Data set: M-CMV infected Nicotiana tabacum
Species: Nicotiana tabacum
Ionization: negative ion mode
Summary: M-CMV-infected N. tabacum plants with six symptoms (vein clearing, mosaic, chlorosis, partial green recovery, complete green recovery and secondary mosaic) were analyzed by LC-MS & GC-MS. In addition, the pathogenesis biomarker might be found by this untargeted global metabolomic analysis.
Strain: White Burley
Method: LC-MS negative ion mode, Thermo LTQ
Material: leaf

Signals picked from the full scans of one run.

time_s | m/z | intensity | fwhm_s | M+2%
206 | 979.2 | 9.7e2 | 2 | -
207 | 263.1 | 2.1e3 | 2 | -
207 | 921.3 | 1.5e3 | 3 | -
207 | 531.3 | 8.2e2 | 2 | -
207 | 244.9 | 5.3e3 | 2 | -
207 | 243.0 | 3.9e3 | 3 | -
207 | 569.2 | 2.4e3 | 3 | -
207 | 451.3 | 2.1e3 | 2 | -
207 | 460.1 | 9.5e2 | 3 | -
207 | 509.3 | 7.9e2 | 4 | -
207 | 489.5 | 7.8e2 | 2 | -
207 | 298.2 | 7.6e2 | 15 | -
207 | 709.5 | 7.4e2 | 8 | -
207 | 677.4 | 7.1e2 | 6 | -
208 | 598.2 | 1.8e3 | 4 | -
208 | 393.2 | 9.4e2 | 11 | -
208 | 627.6 | 8.1e2 | 3 | -
208 | 532.3 | 7.4e2 | 4 | -
208 | 307.1 | 7.0e2 | 15 | -
208 | 619.1 | 6.9e2 | 3 | -
208 | 457.4 | 6.9e2 | 12 | -
208 | 582.7 | 6.9e2 | 4 | -
208 | 343.2 | 5.1e3 | 4 | -
208 | 249.1 | 2.0e3 | 10 | -
208 | 477.1 | 1.3e3 | 3 | -
208 | 453.2 | 1.1e3 | 2 | -
208 | 404.0 | 9.2e2 | 2 | -
208 | 518.1 | 8.1e2 | 6 | -
209 | 954.2 | 3.9e3 | 2 | -
209 | 317.3 | 2.1e3 | 2 | -
209 | 410.4 | 9.9e2 | 5 | -
209 | 597.5 | 8.8e2 | 6 | -
209 | 196.1 | 7.8e2 | 8 | -
209 | 700.6 | 7.6e2 | 6 | -
209 | 275.1 | 7.1e2 | 10 | -
209 | 252.1 | 3.1e3 | 2 | -
209 | 463.2 | 2.8e3 | 3 | -
209 | 401.2 | 9.5e2 | 11 | -
209 | 486.5 | 8.4e2 | 3 | -
209 | 312.7 | 7.4e2 | 3 | -
209 | 804.4 | 7.2e2 | 3 | -
210 | 514.3 | 1.1e3 | 2 | -
210 | 624.8 | 1.1e3 | 2 | -
210 | 258.9 | 8.6e2 | 4 | -
210 | 560.7 | 7.9e2 | 6 | -
210 | 216.4 | 7.8e2 | 3 | -
210 | 351.1 | 6.8e2 | 6 | -
210 | 615.5 | 6.8e2 | 4 | -
210 | 519.1 | 5.5e3 | 1 | -
210 | 549.3 | 2.2e3 | 3 | -
210 | 578.3 | 2.2e3 | 2 | 24
210 | 759.8 | 1.8e3 | 3 | 28
210 | 355.0 | 1.8e3 | 2 | -
210 | 525.4 | 1.4e3 | 2 | -
210 | 600.7 | 1.4e3 | 4 | -
210 | 576.8 | 1.2e3 | 3 | -
210 | 515.2 | 1.0e3 | 2 | -
210 | 140.1 | 9.7e2 | 11 | -
210 | 608.3 | 8.0e2 | 4 | -
211 | 444.4 | 1.5e3 | 3 | -
211 | 270.2 | 8.2e2 | 24 | -
211 | 488.5 | 7.6e2 | 13 | -
211 | 601.1 | 3.1e3 | 2 | -
211 | 111.1 | 2.9e3 | 8 | -
211 | 390.1 | 7.9e2 | 4 | -
211 | 363.8 | 6.9e2 | 4 | -
211 | 674.9 | 6.9e2 | 4 | -
212 | 484.2 | 3.6e3 | 2 | -
212 | 684.4 | 3.2e3 | 3 | -
212 | 486.3 | 1.4e3 | 4 | -
212 | 551.3 | 7.3e2 | 12 | -
212 | 342.3 | 1.0e3 | 10 | -
212 | 505.4 | 8.3e2 | 5 | -
212 | 487.3 | 7.7e2 | 5 | -
212 | 154.1 | 2.6e3 | 3 | -
212 | 321.2 | 1.6e3 | 3 | -
212 | 383.0 | 1.3e3 | 2 | -
212 | 258.5 | 6.8e2 | 4 | -
213 | 442.3 | 1.7e3 | 3 | -
213 | 449.2 | 1.3e3 | 3 | -
213 | 330.3 | 1.2e3 | 3 | -
213 | 509.4 | 1.2e3 | 4 | -
213 | 378.3 | 9.2e2 | 2 | -
213 | 885.5 | 8.8e2 | 2 | -
213 | 236.3 | 8.5e2 | 4 | -
213 | 443.4 | 8.4e2 | 5 | -
213 | 875.1 | 8.4e2 | 1 | -
213 | 217.0 | 8.2e2 | 41 | -
213 | 536.4 | 8.1e2 | 11 | -
213 | 461.0 | 8.0e2 | 6 | -
213 | 325.3 | 8.0e2 | 12 | -
213 | 427.3 | 7.4e2 | 14 | -
213 | 263.2 | 1.6e3 | 2 | -
213 | 195.1 | 1.2e3 | 9 | -
213 | 328.4 | 1.2e3 | 5 | -
213 | 335.0 | 9.0e2 | 4 | -
213 | 391.2 | 8.2e2 | 17 | -
213 | 430.5 | 7.5e2 | 11 | -
214 | 314.3 | 1.4e3 | 4 | -
214 | 426.4 | 7.1e2 | 3 | -
214 | 326.2 | 6.8e2 | 5 | -
214 | 272.7 | 1.1e3 | 5 | -
214 | 515.3 | 7.4e2 | 2 | -
214 | 526.2 | 6.8e2 | 5 | -
215 | 241.1 | 3.0e3 | 3 | -
215 | 584.4 | 8.4e2 | 9 | -
215 | 356.3 | 7.9e2 | 8 | -
215 | 712.8 | 7.5e2 | 6 | -
215 | 730.6 | 7.4e2 | 4 | -
215 | 548.8 | 7.2e2 | 4 | -
215 | 519.0 | 4.1e3 | 2 | 15
215 | 341.2 | 3.6e3 | 6 | -
215 | 507.3 | 2.6e3 | 2 | -
215 | 623.3 | 1.7e3 | 3 | -
215 | 585.2 | 1.4e3 | 2 | -
215 | 286.1 | 1.4e3 | 2 | -
215 | 541.1 | 1.3e3 | 2 | -
215 | 731.3 | 1.0e3 | 3 | -
215 | 431.0 | 8.7e2 | 5 | -
215 | 272.3 | 7.3e2 | 13 | -
215 | 573.5 | 7.3e2 | 4 | -
215 | 553.2 | 7.3e2 | 6 | -
215 | 579.2 | 6.8e2 | 6 | -
215 | 319.7 | 6.8e2 | 8 | -
216 | 431.4 | 4.8e3 | 2 | -
216 | 518.5 | 1.8e3 | 3 | -
216 | 490.5 | 1.3e3 | 4 | -
216 | 522.4 | 1.0e3 | 2 | -
216 | 399.2 | 8.7e2 | 5 | -
216 | 510.5 | 7.9e2 | 9 | -
216 | 239.0 | 4.4e3 | 3 | -
216 | 449.2 | 1.2e3 | 4 | -
216 | 564.6 | 8.1e2 | 5 | -
216 | 282.2 | 7.8e2 | 5 | -
217 | 835.4 | 5.4e3 | 2 | -
217 | 608.5 | 3.1e3 | 2 | -
217 | 535.3 | 1.3e3 | 6 | -
217 | 939.3 | 1.2e3 | 3 | -
217 | 350.6 | 7.9e2 | 5 | -
217 | 436.3 | 7.8e2 | 4 | -
217 | 388.3 | 6.7e2 | 3 | -
217 | 983.4 | 3.4e3 | 6 | -
217 | 373.3 | 1.5e3 | 5 | -
217 | 236.5 | 1.1e3 | 3 | -
217 | 462.6 | 9.3e2 | 12 | -
217 | 857.3 | 7.1e2 | 2 | -
217 | 545.1 | 6.9e2 | 8 | -
218 | 789.2 | 3.9e3 | 2 | 16
218 | 372.6 | 1.2e3 | 5 | -
218 | 353.1 | 7.5e2 | 19 | -
218 | 517.2 | 7.1e2 | 2 | -
218 | 331.2 | 4.3e3 | 2 | -
218 | 851.3 | 1.9e3 | 5 | -
218 | 394.2 | 1.6e3 | 1 | -
218 | 657.5 | 1.3e3 | 3 | -
218 | 558.9 | 1.0e3 | 3 | -
218 | 479.3 | 8.4e2 | 9 | -
219 | 413.2 | 5.0e3 | 2 | 12
219 | 456.5 | 1.9e3 | 3 | -
219 | 457.2 | 1.5e3 | 3 | -
219 | 393.2 | 1.4e3 | 3 | -
219 | 379.2 | 1.2e3 | 3 | -
219 | 458.3 | 9.0e2 | 3 | -
219 | 514.6 | 9.0e2 | 4 | -
219 | 565.1 | 7.8e2 | 7 | -
219 | 429.3 | 7.5e2 | 8 | -
219 | 474.4 | 7.4e2 | 2 | -
219 | 307.2 | 7.2e2 | 7 | -
219 | 215.2 | 2.3e3 | 2 | -
219 | 371.4 | 1.9e3 | 2 | -
219 | 315.3 | 1.4e3 | 2 | -
219 | 597.7 | 1.2e3 | 4 | -
219 | 314.4 | 1.1e3 | 4 | -
219 | 742.3 | 9.4e2 | 8 | -
219 | 410.5 | 9.2e2 | 5 | -
219 | 493.3 | 7.1e2 | 9 | -
220 | 444.4 | 4.0e3 | 2 | -
220 | 895.4 | 2.8e3 | 2 | -
220 | 461.3 | 1.9e3 | 2 | -
220 | 856.9 | 1.8e3 | 3 | -
220 | 468.5 | 1.8e3 | 2 | -
220 | 111.0 | 1.7e3 | 3 | -
220 | 864.9 | 1.4e3 | 2 | -
220 | 948.4 | 1.1e3 | 2 | -
220 | 883.3 | 1.0e3 | 2 | -
220 | 348.3 | 9.6e2 | 2 | -
220 | 874.6 | 8.7e2 | 4 | -
220 | 984.4 | 2.0e3 | 7 | -
220 | 926.7 | 1.4e3 | 2 | -
220 | 407.3 | 1.4e3 | 2 | -
220 | 860.2 | 1.0e3 | 6 | -
220 | 859.2 | 9.2e2 | 4 | -
220 | 853.3 | 9.2e2 | 4 | -
220 | 954.7 | 8.1e2 | 2 | -
220 | 316.4 | 6.8e2 | 9 | -
221 | 705.5 | 2.3e3 | 1 | -
221 | 598.1 | 2.2e3 | 3 | -
221 | 499.1 | 1.9e3 | 2 | -
221 | 352.4 | 1.5e3 | 3 | -
221 | 222.3 | 1.4e3 | 13 | -
221 | 334.3 | 1.1e3 | 3 | -
221 | 258.3 | 9.9e2 | 3 | -
221 | 885.2 | 9.4e2 | 5 | -
221 | 585.4 | 9.0e2 | 5 | -
221 | 886.3 | 8.4e2 | 1 | -
221 | 806.4 | 8.2e2 | 3 | -
221 | 954.1 | 7.6e2 | 4 | -
221 | 446.4 | 2.4e3 | 2 | -
221 | 160.3 | 2.0e3 | 10 | -
221 | 376.3 | 1.0e3 | 3 | -
221 | 289.3 | 1.0e3 | 2 | -
222 | 603.0 | 3.0e3 | 2 | 16
222 | 720.4 | 2.9e3 | 2 | 24
222 | 837.4 | 2.6e3 | 2 | -
222 | 312.2 | 1.0e3 | 3 | -
222 | 700.4 | 9.3e2 | 3 | -
222 | 252.2 | 7.3e2 | 3 | -
222 | 221.1 | 3.6e3 | 3 | -
222 | 420.2 | 1.1e3 | 3 | -
223 | 449.3 | 1.7e3 | 5 | -
223 | 649.0 | 1.2e3 | 2 | -
223 | 375.2 | 1.1e3 | 2 | -
223 | 254.5 | 3.8e3 | 21 | -
223 | 542.7 | 1.4e3 | 2 | -
223 | 480.5 | 9.2e2 | 3 | -
223 | 505.3 | 8.1e2 | 3 | -
224 | 819.3 | 4.3e3 | 3 | -
224 | 509.4 | 2.5e3 | 2 | 19
224 | 884.4 | 1.8e3 | 4 | -
224 | 507.2 | 7.9e2 | 3 | -
224 | 586.7 | 7.7e2 | 7 | -
224 | 746.5 | 7.3e2 | 5 | -
224 | 562.5 | 1.1e3 | 2 | -
224 | 377.1 | 7.3e2 | 3 | -
224 | 306.2 | 7.3e2 | 9 | -
225 | 267.0 | 3.2e3 | 2 | -
225 | 891.1 | 2.8e3 | 2 | -
225 | 339.2 | 2.3e3 | 2 | -
225 | 371.0 | 1.2e3 | 5 | -
225 | 364.3 | 1.0e3 | 3 | -
225 | 334.9 | 7.7e2 | 6 | -
225 | 111.1 | 2.7e3 | 12 | -
225 | 405.3 | 1.2e3 | 6 | -
225 | 356.9 | 9.7e2 | 6 | -
225 | 266.5 | 9.0e2 | 6 | -
225 | 396.1 | 8.9e2 | 6 | -
225 | 625.3 | 8.9e2 | 4 | -
225 | 334.5 | 8.0e2 | 5 | -
225 | 391.0 | 7.3e2 | 8 | -
226 | 243.1 | 5.6e3 | 4 | -
226 | 966.4 | 8.0e2 | 2 | -
226 | 565.2 | 7.3e2 | 5 | -
226 | 475.4 | 7.2e2 | 6 | -
226 | 418.3 | 7.1e2 | 5 | -
226 | 703.5 | 3.0e3 | 3 | -
226 | 321.3 | 2.8e3 | 3 | -
226 | 253.1 | 2.7e3 | 3 | -
226 | 351.2 | 2.6e3 | 2 | -
226 | 236.5 | 1.0e3 | 6 | -
226 | 206.2 | 1.0e3 | 11 | -
226 | 411.1 | 7.9e2 | 5 | -
226 | 578.7 | 7.6e2 | 2 | -
226 | 853.2 | 6.7e2 | 2 | -
227 | 291.2 | 1.8e3 | 2 | -
227 | 316.3 | 1.4e3 | 3 | -
227 | 437.2 | 1.1e3 | 3 | -
227 | 337.3 | 9.1e2 | 4 | -
227 | 419.3 | 7.8e2 | 4 | -
227 | 406.5 | 6.9e2 | 6 | -
227 | 424.2 | 4.1e3 | 1 | -
227 | 426.3 | 1.6e3 | 2 | -
227 | 349.2 | 1.5e3 | 2 | -
227 | 587.6 | 1.3e3 | 2 | -
227 | 428.4 | 1.2e3 | 3 | -
227 | 212.1 | 1.2e3 | 14 | -
227 | 809.5 | 1.1e3 | 3 | -
227 | 293.2 | 1.0e3 | 4 | -
227 | 405.1 | 1.0e3 | 5 | -
227 | 593.4 | 9.8e2 | 7 | -
227 | 307.0 | 7.9e2 | 3 | -
227 | 451.0 | 7.5e2 | 2 | -
227 | 308.1 | 7.2e2 | 4 | -
227 | 371.3 | 7.2e2 | 3 | -
227 | 394.2 | 6.7e2 | 4 | -
228 | 289.2 | 5.3e3 | 1 | -
228 | 461.3 | 2.3e3 | 2 | -
228 | 576.4 | 1.9e3 | 2 | -
228 | 433.2 | 7.3e2 | 10 | -
228 | 594.2 | 7.0e2 | 5 | -
228 | 444.4 | 2.0e3 | 3 | -
228 | 373.0 | 1.4e3 | 2 | -
228 | 983.2 | 1.3e3 | 4 | -
228 | 852.4 | 1.3e3 | 2 | -
228 | 720.5 | 1.1e3 | 3 | -
228 | 216.2 | 7.3e2 | 15 | -
228 | 622.3 | 7.2e2 | 4 | -
229 | 453.3 | 2.6e3 | 3 | -
229 | 313.1 | 1.7e3 | 3 | -
229 | 363.3 | 9.7e2 | 2 | -
229 | 435.3 | 7.0e2 | 7 | -
229 | 819.2 | 2.9e3 | 2 | -
229 | 409.2 | 8.2e2 | 4 | -
230 | 401.9 | 4.2e3 | 2 | -
230 | 439.2 | 2.2e3 | 2 | -
230 | 329.2 | 2.0e3 | 3 | -
230 | 319.3 | 1.7e3 | 3 | -
230 | 873.0 | 1.4e3 | 4 | -
230 | 441.2 | 1.2e3 | 4 | -
230 | 895.0 | 1.0e3 | 2 | -
230 | 870.4 | 1.0e3 | 3 | -
230 | 456.5 | 9.1e2 | 5 | -
230 | 280.3 | 8.0e2 | 6 | -
230 | 901.1 | 7.4e2 | 4 | -
230 | 417.0 | 2.7e3 | 2 | -
230 | 878.6 | 1.4e3 | 2 | -
230 | 632.4 | 1.1e3 | 5 | -
231 | 339.3 | 2.8e3 | 2 | -
231 | 160.3 | 2.4e3 | 4 | -
231 | 362.3 | 1.0e3 | 2 | -
231 | 426.3 | 7.1e2 | 3 | -
231 | 637.2 | 6.9e2 | 3 | -
231 | 357.2 | 4.3e3 | 3 | -
231 | 424.2 | 1.5e3 | 2 | -
231 | 264.2 | 1.0e3 | 11 | -
231 | 423.1 | 9.6e2 | 3 | -
231 | 636.5 | 9.0e2 | 7 | -
231 | 391.2 | 1.1e3 | 6 | -
231 | 701.5 | 1.1e3 | 3 | -
231 | 257.2 | 9.8e2 | 8 | -
231 | 488.5 | 7.4e2 | 6 | -
231 | 597.1 | 7.1e2 | 3 | -
232 | 369.1 | 4.8e3 | 3 | -
232 | 343.3 | 1.6e3 | 6 | -
232 | 509.4 | 1.2e3 | 3 | -
232 | 527.4 | 1.2e3 | 8 | -
232 | 350.4 | 1.2e3 | 7 | -
232 | 345.3 | 9.5e2 | 7 | -
232 | 474.8 | 8.4e2 | 2 | -
232 | 515.1 | 7.1e2 | 5 | -
232 | 301.3 | 5.0e3 | 2 | -
232 | 453.3 | 2.6e3 | 2 | -
232 | 220.2 | 1.3e3 | 4 | -
232 | 443.2 | 1.0e3 | 2 | -
232 | 429.2 | 9.0e2 | 4 | -
232 | 316.2 | 7.4e2 | 7 | -
233 | 821.3 | 3.9e3 | 3 | -
233 | 258.8 | 9.2e2 | 7 | -
233 | 586.6 | 8.6e2 | 4 | -
233 | 540.6 | 7.5e2 | 6 | -
233 | 317.2 | 7.4e2 | 2 | -
233 | 696.4 | 7.0e2 | 6 | -
233 | 355.2 | 1.2e3 | 2 | -
233 | 470.9 | 9.3e2 | 3 | -
233 | 404.9 | 8.9e2 | 4 | -
233 | 843.3 | 8.9e2 | 5 | -
233 | 378.6 | 8.0e2 | 3 | -
233 | 288.1 | 7.0e2 | 4 | -
234 | 449.2 | 4.8e3 | 2 | -
234 | 827.4 | 2.3e3 | 3 | -
234 | 849.4 | 1.0e3 | 3 | -
234 | 377.2 | 9.1e2 | 7 | -
234 | 472.5 | 9.0e2 | 5 | -
234 | 659.4 | 2.3e3 | 3 | -
234 | 237.0 | 1.1e3 | 22 | -
234 | 437.2 | 9.8e2 | 3 | -
234 | 319.7 | 8.0e2 | 8 | -
234 | 739.4 | 7.2e2 | 14 | -
234 | 405.3 | 7.0e2 | 10 | -
234 | 331.2 | 6.9e2 | 5 | -
235 | 659.1 | 2.6e3 | 3 | -
235 | 222.2 | 1.2e3 | 9 | -
235 | 418.9 | 1.1e3 | 3 | -
235 | 400.6 | 1.1e3 | 2 | -
235 | 231.0 | 1.0e3 | 10 | -
235 | 277.1 | 4.1e3 | 2 | 23
235 | 106.2 | 2.8e3 | 18 | -
235 | 732.9 | 2.7e3 | 3 | -
235 | 445.4 | 1.4e3 | 2 | -
235 | 734.3 | 1.2e3 | 1 | -
235 | 389.0 | 9.4e2 | 4 | -
235 | 266.3 | 9.0e2 | 2 | -
235 | 361.1 | 8.1e2 | 6 | -
236 | 733.2 | 1.4e3 | 2 | -
236 | 96.1 | 1.4e3 | 4 | -
236 | 334.6 | 1.3e3 | 15 | -
236 | 356.5 | 1.0e3 | 5 | -
236 | 467.5 | 8.0e2 | 8 | -
236 | 535.3 | 7.9e2 | 15 | -
236 | 491.4 | 7.4e2 | 8 | -
236 | 374.1 | 7.8e2 | 7 | -
236 | 619.0 | 6.9e2 | 4 | -
237 | 249.1 | 2.2e3 | 4 | -
237 | 598.5 | 1.3e3 | 3 | -
237 | 463.3 | 1.2e3 | 6 | -
237 | 236.5 | 1.1e3 | 5 | -
237 | 340.4 | 8.6e2 | 5 | -
237 | 490.7 | 7.8e2 | 5 | -
237 | 803.3 | 5.5e3 | 2 | -
237 | 424.8 | 4.6e3 | 2 | -
237 | 481.3 | 3.4e3 | 3 | -
